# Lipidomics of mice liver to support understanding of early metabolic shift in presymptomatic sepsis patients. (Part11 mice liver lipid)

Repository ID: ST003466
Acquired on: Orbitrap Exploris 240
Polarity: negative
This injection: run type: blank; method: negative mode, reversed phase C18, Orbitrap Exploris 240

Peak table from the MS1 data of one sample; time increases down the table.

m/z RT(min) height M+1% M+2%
828.756 16.29 3.5e4 - -
621.861 16.29 3.3e4 - -
922.817 16.29 2.6e4 - -
639.856 16.29 2.6e4 - -
597.856 16.29 2.5e4 - -
802.817 16.30 5.0e4 - -
850.750 16.30 3.5e4 - -
543.846 16.30 2.7e4 - -
563.835 16.30 2.7e4 - -
546.909 16.30 2.6e4 - -
590.823 16.30 2.6e4 - -
521.913 16.32 3.3e4 - -
278.908 16.32 2.5e4 - -
764.848 16.32 2.4e4 - -
529.147 16.33 2.9e4 - -
209.079 16.33 2.6e4 - -
528.852 16.33 2.5e4 - -
860.777 16.34 3.8e4 - -
571.869 16.34 3.1e4 - -
203.941 16.34 2.8e4 - -
217.866 16.34 2.8e4 - -
814.782 16.35 3.1e4 - -
227.493 16.35 2.9e4 - -
449.312 16.35 2.9e4 - -
842.790 16.35 2.8e4 - -
688.832 16.35 2.8e4 - -
838.784 16.36 3.4e4 - -
654.799 16.36 3.1e4 - -
334.940 16.36 2.8e4 - -
495.848 16.36 2.6e4 - -
556.874 16.37 5.1e4 - -
793.802 16.37 3.5e4 - -
696.861 16.38 3.5e4 - -
705.822 16.38 2.5e4 - -
512.166 16.38 2.4e4 - -
342.969 16.38 2.4e4 - -
306.937 16.39 3.2e4 - -
788.778 16.39 3.0e4 - -
906.773 16.39 2.8e4 - -
585.271 16.40 2.4e4 - -
945.650 16.41 2.7e4 - -
637.835 16.42 2.6e4 - -
417.899 16.42 2.5e4 - -
870.805 16.44 3.7e4 - -
229.921 16.45 2.8e4 - -
773.808 16.45 2.7e4 - -
390.893 16.45 2.5e4 - -
970.748 16.45 2.4e4 - -
583.887 16.46 3.4e4 - -
286.922 16.46 3.2e4 - -
803.831 16.46 3.1e4 - -
789.790 16.46 2.5e4 - -
861.792 16.47 2.7e4 - -
928.834 16.47 2.6e4 - -
834.773 16.48 4.2e4 - -
368.905 16.48 3.0e4 - -
589.901 16.48 2.7e4 - -
846.802 16.49 2.6e4 - -
808.775 16.50 4.2e4 65 -
799.820 16.50 3.2e4 - -
682.820 16.50 2.8e4 - -
537.858 16.50 2.7e4 - -
206.966 16.51 2.9e4 - -
200.940 16.51 2.5e4 - -
760.837 16.52 3.0e4 - -
788.777 16.54 4.1e4 51 -
945.652 16.54 3.1e4 - -
987.699 16.54 3.0e4 - -
665.844 16.54 2.7e4 - -
428.845 16.54 2.5e4 - -
714.774 16.55 3.6e4 52 -
233.155 16.55 2.9e4 - -
546.909 16.55 2.7e4 - -
515.899 16.56 3.0e4 - -
569.846 16.56 3.0e4 - -
860.848 16.56 3.0e4 - -
432.926 16.56 2.6e4 - -
311.944 16.57 4.2e4 - -
488.886 16.57 4.0e4 - -
485.886 16.57 3.3e4 - -
922.819 16.57 3.0e4 - -
528.852 16.57 2.8e4 - -
381.958 16.57 2.6e4 - -
410.956 16.57 2.5e4 - -
836.769 16.57 2.4e4 - -
912.788 16.58 4.3e4 - -
988.702 16.58 3.3e4 - -
529.869 16.58 3.2e4 - -
490.823 16.58 2.7e4 - -
324.869 16.58 2.6e4 - -
659.827 16.59 2.6e4 - -
658.811 16.60 3.2e4 - -
596.840 16.60 3.0e4 - -
353.200 16.60 2.5e4 - -
770.864 16.61 2.8e4 - -
355.158 16.61 2.6e4 - -
585.271 16.61 2.6e4 - -
747.806 16.62 3.5e4 - -
363.942 16.63 4.3e4 - -
614.832 16.63 3.3e4 - -
311.934 16.63 3.0e4 - -
404.882 16.65 3.4e4 - -
312.875 16.65 2.9e4 - -
489.214 16.65 2.8e4 - -
537.858 16.65 2.6e4 - -
535.289 16.66 3.3e4 - -
316.887 16.66 3.1e4 - -
575.863 16.66 2.8e4 - -
848.814 16.66 2.4e4 - -
438.874 16.67 5.0e4 - -
778.813 16.67 3.6e4 - -
561.841 16.67 3.0e4 - -
808.834 16.68 4.2e4 - -
694.784 16.68 3.3e4 - -
390.879 16.69 3.3e4 - -
639.856 16.69 2.9e4 - -
342.051 16.69 2.7e4 - -
715.786 16.69 2.6e4 - -
921.710 16.69 2.4e4 - -
711.777 16.69 2.4e4 - -
219.950 16.70 2.7e4 - -
359.187 16.70 2.5e4 - -
597.134 16.70 2.4e4 - -
725.815 16.71 3.9e4 - -
679.818 16.71 3.4e4 - -
712.759 16.71 2.5e4 - -
286.922 16.72 4.0e4 - -
552.857 16.72 3.5e4 - -
747.805 16.72 3.1e4 - -
274.960 16.72 3.0e4 - -
334.897 16.72 2.8e4 - -
683.831 16.72 2.7e4 - -
651.875 16.72 2.7e4 - -
692.849 16.73 3.6e4 - -
353.200 16.73 3.3e4 - -
922.817 16.73 2.7e4 - -
392.856 16.73 2.7e4 - -
860.776 16.74 3.5e4 - -
628.795 16.74 3.4e4 - -
520.838 16.74 3.0e4 - -
760.836 16.74 2.7e4 - -
546.909 16.74 2.4e4 - -
383.865 16.75 3.0e4 - -
222.028 16.75 2.8e4 - -
232.932 16.78 2.7e4 - -
637.834 16.79 3.9e4 - -
228.963 16.79 3.9e4 - -
560.808 16.80 4.1e4 - -
688.832 16.80 3.4e4 - -
498.848 16.80 3.4e4 - -
507.294 16.80 3.3e4 - -
642.773 16.80 2.6e4 - -
789.789 16.81 3.5e4 - -
980.776 16.81 2.9e4 - -
298.156 16.81 2.8e4 - -
830.757 16.81 2.5e4 - -
504.135 16.82 4.0e4 - -
317.892 16.82 3.9e4 - -
391.031 16.82 3.7e4 - -
543.846 16.82 3.5e4 - -
809.849 16.82 2.7e4 - -
469.870 16.82 2.6e4 - -
271.921 16.82 2.5e4 - -
702.878 16.83 4.7e4 - -
348.984 16.83 4.3e4 - -
344.135 16.83 4.2e4 - -
808.835 16.83 3.8e4 - -
264.934 16.83 3.8e4 - -
478.390 16.83 3.5e4 - -
214.849 16.83 3.2e4 - -
381.868 16.83 3.2e4 - -
805.622 16.83 2.8e4 - -
605.845 16.83 2.7e4 - -
639.856 16.83 2.5e4 - -
870.804 16.84 4.1e4 - -
589.901 16.84 3.7e4 - -
322.893 16.84 3.7e4 - -
306.937 16.84 3.3e4 - -
248.900 16.84 2.8e4 - -
227.492 16.84 2.7e4 - -
236.908 16.84 2.5e4 - -
679.820 16.85 4.3e4 - -
396.891 16.85 4.0e4 - -
515.131 16.85 3.5e4 - -
410.956 16.85 3.3e4 - -
575.863 16.85 3.1e4 - -
581.526 16.85 3.0e4 - -
296.951 16.85 2.8e4 - -
631.821 16.85 2.5e4 - -
402.928 16.85 2.4e4 - -
402.885 16.86 4.9e4 - -
410.935 16.86 4.7e4 - -
354.909 16.86 4.4e4 - -
293.178 16.86 4.3e4 - -
770.798 16.86 4.1e4 - -
609.558 16.86 3.5e4 - -
848.811 16.86 3.1e4 - -
339.912 16.86 2.8e4 - -
608.332 16.86 2.6e4 - -
630.810 16.88 5.2e4 - -
